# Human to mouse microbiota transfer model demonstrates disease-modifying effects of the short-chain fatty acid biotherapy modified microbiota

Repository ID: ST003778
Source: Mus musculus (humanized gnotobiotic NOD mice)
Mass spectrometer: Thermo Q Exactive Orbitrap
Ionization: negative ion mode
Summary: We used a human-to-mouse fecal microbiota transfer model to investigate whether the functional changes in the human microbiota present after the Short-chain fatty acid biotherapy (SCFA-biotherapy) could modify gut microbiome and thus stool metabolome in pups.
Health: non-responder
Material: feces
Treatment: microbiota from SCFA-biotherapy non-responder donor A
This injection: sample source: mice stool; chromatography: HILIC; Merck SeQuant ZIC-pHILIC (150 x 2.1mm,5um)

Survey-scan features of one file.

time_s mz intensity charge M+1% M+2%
529 181.018 1.6e6 - - -
529 215.129 5.2e5 - - -
529 309.146 3.1e5 - - -
529 220.083 3.0e5 - - -
529 204.033 2.8e5 - - -
529 411.093 2.6e5 - - -
529 337.093 2.5e5 - - -
530 408.115 2.1e6 - - -
530 206.046 1.3e6 - - -
530 164.065 1.1e6 - - -
530 376.152 5.3e5 1 41 -
530 334.114 4.7e5 - - -
530 335.137 4.6e5 - - -
530 169.062 4.2e5 - - -
530 213.124 3.1e5 - - -
530 426.142 2.8e5 - - -
530 390.105 2.7e5 - - -
530 282.146 2.2e5 - - -
531 219.051 1.0e6 - - -
531 351.039 4.7e5 - - -
531 317.033 4.2e5 - - -
531 170.082 4.1e5 - - -
531 449.108 3.8e5 - - -
531 121.041 3.2e5 - - -
532 181.051 2.2e6 - - -
532 113.024 1.8e6 - - -
532 157.014 1.6e6 - - -
532 202.029 1.0e6 - - -
532 160.007 7.0e5 - - -
532 222.070 4.3e5 - - -
532 207.066 4.0e5 - - -
532 337.057 3.8e5 - - -
532 398.145 3.7e5 - - -
532 304.083 3.4e5 - - -
532 397.162 3.2e5 - - -
532 435.177 2.8e5 - - -
532 390.168 2.7e5 - - -
532 436.125 2.3e5 - - -
533 212.056 2.3e6 - - -
533 205.017 9.6e5 - - -
533 117.056 6.5e5 - - -
533 229.036 5.0e5 - - -
533 376.104 3.5e5 - - -
533 222.125 2.5e5 - - -
534 99.045 1.3e6 - - -
534 174.077 1.3e6 - - -
534 372.189 4.4e5 - - -
534 223.046 3.3e5 - - -
534 220.028 3.2e5 - - -
534 381.166 3.2e5 - - -
534 197.056 2.9e5 - - -
535 346.114 8.0e5 - - -
535 251.103 4.7e5 - - -
535 274.141 4.6e5 - - -
535 378.166 4.4e5 - - -
535 421.161 4.3e5 - - -
535 637.140 4.0e5 - - -
535 329.114 3.3e5 - - -
535 432.151 3.1e5 - - -
535 302.125 3.0e5 - - -
535 465.153 2.7e5 - - -
535 190.062 2.7e5 - - -
536 165.030 1.2e6 - - -
536 195.089 7.3e5 - - -
536 197.082 4.0e5 - - -
536 306.096 3.8e5 - - -
536 308.078 3.7e5 - - -
536 304.152 3.0e5 - - -
536 161.082 2.4e5 - - -
537 193.018 1.7e6 - - -
537 236.079 5.0e5 - - -
537 345.117 4.9e5 - - -
537 368.099 3.6e5 - - -
537 264.018 3.5e5 - - -
537 315.121 2.5e5 - - -
538 161.059 7.6e5 - - -
538 161.031 7.2e5 - - -
538 355.150 5.0e5 - - -
538 377.105 2.5e5 - - -
538 298.106 6.4e5 - - -
538 267.124 3.2e5 - - -
538 210.016 2.3e5 - - -
539 166.052 7.7e5 - - -
539 318.066 7.4e5 - - -
539 230.066 7.4e5 - - -
539 122.066 6.6e5 - - -
539 144.030 6.1e5 - - -
539 232.028 4.0e5 - - -
539 290.114 3.9e5 - - -
539 206.075 2.2e5 - - -
540 266.067 1.1e6 - - -
540 145.066 7.4e5 - - -
540 109.029 5.6e5 - - -
540 276.087 3.8e5 - - -
540 509.272 3.8e5 - - -
540 429.103 2.8e5 - - -
540 204.042 2.7e5 - - -
540 198.023 2.7e5 - - -
540 235.119 2.6e5 - - -
540 342.091 2.6e5 - - -
541 344.106 3.6e5 - - -
541 229.119 3.6e5 - - -
541 153.067 2.9e5 - - -
541 421.132 2.9e5 - - -
541 191.093 2.8e5 - - -
541 436.181 2.6e5 - - -
541 290.067 2.5e5 - - -
541 195.588 2.4e5 - - -
542 188.056 2.4e6 - - -
542 147.066 1.9e6 - - -
542 382.162 1.8e6 1 18 -
542 227.003 1.5e6 - - -
542 207.087 1.1e6 - - -
542 232.119 8.6e5 - - -
542 177.077 5.7e5 - - -
542 179.035 3.7e5 - - -
542 209.082 3.1e5 - - -
542 246.062 2.5e5 - - -
542 303.108 2.3e5 - - -
543 229.098 5.7e5 - - -
543 437.156 5.3e5 - - -
543 150.042 5.2e5 - - -
543 335.124 4.2e5 - - -
543 203.038 3.4e5 - - -
543 258.062 2.7e5 - - -
544 267.110 9.5e5 - - -
544 403.125 6.6e5 - - -
544 413.157 2.9e5 - - -
544 246.143 2.7e5 - - -
544 395.146 2.7e5 - - -
544 373.112 2.6e5 - - -
544 376.103 2.4e5 - - -
545 130.051 8.6e5 - - -
545 341.134 4.7e5 - - -
545 143.071 2.7e5 - - -
545 329.136 2.5e5 - - -
545 219.175 2.2e5 - - -
546 129.019 1.0e6 - - -
546 141.056 6.6e5 - - -
546 567.135 4.6e5 - - -
546 228.135 4.0e5 - - -
546 360.129 3.3e5 - - -
546 301.052 3.0e5 - - -
546 274.058 2.4e5 - - -
546 194.046 2.3e5 - - -
546 385.161 2.3e5 - - -
547 228.034 2.4e6 - - -
547 389.222 4.7e5 - - -
547 153.056 4.1e5 - - -
547 333.028 3.1e5 - - -
547 170.046 3.0e5 - - -
547 377.155 2.6e5 - - -
548 266.103 1.3e6 - - -
548 269.149 5.8e5 - - -
548 174.041 5.6e5 - - -
548 347.126 4.3e5 - - -
548 294.146 3.5e5 - - -
548 739.495 2.3e5 - - -
548 178.087 5.8e5 - - -
548 290.097 4.0e5 - - -
548 391.121 2.7e5 - - -
548 397.162 2.6e5 - - -
548 247.028 2.3e5 - - -
549 256.130 1.0e6 - - -
549 297.037 9.0e5 - - -
549 156.030 8.2e5 - - -
549 314.124 8.1e5 - - -
549 222.078 5.1e5 - - -
549 221.013 4.9e5 - - -
549 253.036 2.9e5 - - -
550 148.077 1.8e6 - - -
550 120.045 8.3e5 - - -
550 219.741 6.0e5 - - -
550 249.088 4.2e5 - - -
550 263.034 3.1e5 - - -
550 218.076 2.9e5 - - -
551 234.063 2.3e6 - - -
551 178.018 8.3e5 - - -
551 122.025 3.0e5 - - -
551 140.035 2.7e5 - - -
551 389.155 2.5e5 - - -
551 293.114 2.4e5 - - -
552 211.028 1.3e6 - - -
552 303.073 1.2e6 - - -
552 371.219 9.4e5 - - -
552 213.041 9.1e5 - - -
552 205.035 4.4e5 - - -
553 191.002 1.4e6 - - -
553 144.067 7.7e5 - - -
553 300.108 7.1e5 - - -
553 135.045 3.3e5 - - -
553 514.325 3.3e5 - - -
553 299.125 2.9e5 - - -
553 353.134 2.9e5 - - -
553 97.029 2.7e5 - - -
553 85.029 2.6e5 - - -
554 357.082 4.1e5 - - -
554 204.033 3.2e5 - - -
554 112.040 3.0e5 - - -
554 192.059 2.6e5 - - -
555 270.071 1.1e6 - - -
555 191.083 6.0e5 - - -
555 174.056 4.0e5 - - -
555 291.054 3.5e5 - - -
555 349.140 3.2e5 - - -
555 317.087 3.0e5 - - -
555 158.046 2.9e5 - - -
556 307.050 9.7e5 - - -
556 167.002 6.6e5 - - -
556 251.023 6.2e5 - - -
556 344.183 4.5e5 - - -
556 537.125 4.0e5 - - -
556 267.135 3.4e5 - - -
556 222.974 3.0e5 - - -
556 530.128 2.8e5 - - -
556 337.057 2.8e5 - - -
556 254.115 2.5e5 - - -
556 263.023 2.3e5 - - -
556 500.309 2.3e5 - - -
557 404.196 6.0e5 - - -
557 261.087 2.6e5 - - -
557 170.082 2.5e5 - - -
557 158.082 2.3e5 - - -
558 235.070 1.5e6 - - -
558 210.041 9.5e5 - - -
558 268.059 3.6e5 - - -
558 369.049 3.2e5 - - -
558 127.076 3.1e5 - - -
558 187.049 2.9e5 - - -
558 149.081 2.4e5 - - -
558 184.062 2.0e6 - - -
558 179.046 1.5e6 - - -
558 238.083 1.3e6 - - -
558 236.104 1.3e6 - - -
558 131.035 9.6e5 - - -
558 239.103 6.2e5 - - -
558 135.056 4.3e5 - - -
558 284.126 3.9e5 - - -
558 151.051 3.9e5 - - -
558 385.257 3.5e5 - - -
558 339.072 3.5e5 - - -
558 216.078 3.5e5 - - -
558 121.041 2.8e5 - - -
558 123.033 2.5e5 - - -
559 191.056 2.3e6 - - -
559 182.046 1.4e6 - - -
559 223.062 7.6e5 - - -
559 267.098 7.2e5 - - -
559 563.140 2.9e5 - - -
559 335.061 2.8e5 - - -
559 179.083 2.3e5 - - -
559 205.018 2.3e5 - - -
559 380.134 2.3e5 - - -
559 197.118 2.3e5 - - -
559 169.098 2.3e5 - - -
560 190.018 1.7e6 1 12 -
560 166.018 1.4e6 - - -
560 134.047 1.3e6 - - -
560 357.251 1.0e6 - - -
560 195.077 7.0e5 - - -
560 229.083 7.0e5 - - -
560 390.050 6.3e5 - - -
560 173.093 5.2e5 - - -
560 386.145 3.8e5 - - -
560 181.098 3.2e5 - - -
560 162.077 3.1e5 - - -
560 407.156 2.9e5 - - -
560 369.114 2.5e5 - - -
560 407.111 2.5e5 - - -
561 370.114 6.1e5 - - -
561 248.057 4.8e5 - - -
561 268.094 4.1e5 - - -
561 511.160 2.9e5 - - -
561 243.098 2.4e5 - - -
561 108.045 2.3e5 - - -
562 150.056 8.4e5 - - -
562 387.141 7.0e5 - - -
562 282.062 3.6e5 - - -
562 482.130 2.4e5 - - -
563 110.976 2.3e6 - - -
563 584.377 4.1e5 - - -
563 373.113 2.8e5 - - -
563 449.106 2.6e5 - - -
563 292.083 2.3e5 - - -
563 137.036 2.3e5 - - -
564 332.078 1.5e6 1 22 -
564 216.051 1.5e6 - - -
564 121.058 1.0e6 - - -
564 399.082 8.9e5 2 33 -
564 267.050 6.9e5 - - -
564 214.036 5.1e5 - - -
564 249.098 4.2e5 - - -
564 351.156 3.5e5 - - -
564 277.038 3.1e5 - - -
564 799.170 2.7e5 - - -
564 103.040 2.5e5 - - -
564 277.080 2.3e5 - - -
565 121.029 7.9e5 - - -
565 377.156 3.2e5 - - -
565 159.078 3.0e5 - - -
566 276.074 1.6e6 - - -
566 223.109 1.3e6 - - -
566 213.088 9.8e5 - - -
566 153.038 5.7e5 - - -
566 227.023 5.1e5 - - -
566 331.120 4.3e5 - - -
566 271.130 3.8e5 - - -
566 381.131 3.0e5 - - -
566 234.077 2.5e5 - - -
567 345.098 8.0e5 - - -
567 116.072 7.0e5 - - -
567 389.107 5.0e5 - - -
567 240.028 4.9e5 - - -
567 201.023 2.8e5 - - -
567 315.121 2.5e5 - - -
568 273.062 1.6e6 - - -
568 126.020 1.3e6 - - -
568 200.065 8.3e5 - - -
568 225.040 6.1e5 - - -
568 359.098 4.0e5 - - -
568 226.083 3.0e5 - - -
568 379.123 2.4e5 - - -
568 178.051 2.3e5 - - -
568 123.056 3.8e5 - - -
568 162.023 2.6e5 - - -
569 204.051 1.0e6 - - -
569 110.025 2.5e5 - - -
569 262.039 2.4e5 - - -
570 323.137 1.9e6 1 16 -
570 358.113 6.9e5 - - -
570 214.120 4.9e5 - - -
570 278.068 4.1e5 - - -
570 259.094 3.2e5 - - -
570 147.030 2.5e5 - - -
570 219.175 2.5e5 - - -
571 183.066 2.1e6 - - -
571 164.058 1.7e6 - - -
571 208.028 1.6e6 - - -
571 246.098 1.5e6 - - -
571 123.045 1.0e6 - - -
571 196.028 8.5e5 - - -
571 241.083 6.5e5 - - -
571 262.111 3.5e5 - - -
571 164.035 2.4e5 - - -
572 221.046 1.0e6 - - -
572 276.051 6.4e5 - - -
572 187.025 5.4e5 - - -
572 144.103 4.4e5 - - -
572 331.162 4.1e5 - - -
572 174.049 2.3e5 - - -
573 350.108 1.0e6 - - -
573 392.146 3.2e5 - - -
573 281.088 2.3e5 - - -
573 222.088 2.3e5 - - -
574 176.056 8.0e5 - - -
574 198.023 3.6e5 - - -
574 379.103 2.7e5 - - -
574 400.125 2.4e5 - - -
575 401.135 5.8e5 - - -
575 356.148 5.2e5 - - -
575 147.057 5.2e5 - - -
575 279.135 4.1e5 - - -
575 402.139 3.8e5 - - -
575 217.083 2.7e5 - - -
576 307.130 1.3e6 1 20 -
576 178.018 4.5e5 - - -
576 306.099 3.9e5 - - -
576 348.129 3.6e5 - - -
576 273.087 2.7e5 - - -
576 195.033 2.7e5 - - -
576 380.135 2.4e5 - - -
576 281.066 2.4e5 - - -
577 302.088 8.9e5 - - -
577 252.087 6.6e5 - - -
577 246.061 4.1e5 - - -
577 110.958 3.7e5 - - -
577 293.034 2.6e5 - - -
577 283.082 2.3e5 - - -
578 209.055 1.5e6 - - -
578 133.051 1.3e6 - - -
578 203.104 1.1e6 - - -
578 233.013 7.4e5 - - -
578 329.104 7.3e5 - - -
578 229.098 4.2e5 - - -
578 434.168 3.5e5 - - -
578 368.147 3.2e5 - - -
578 268.118 2.8e5 - - -
578 358.254 2.6e5 - - -
578 282.110 9.9e5 - - -
578 142.087 8.2e5 - - -
578 262.130 4.4e5 - - -
578 278.097 2.8e5 - - -
578 157.014 2.4e5 - - -
579 175.025 1.6e6 - - -
579 236.056 1.1e6 1 24 -
579 449.130 5.5e5 - - -
579 206.013 4.4e5 - - -
579 308.162 3.8e5 - - -
579 230.076 3.4e5 - - -
579 376.153 2.7e5 - - -
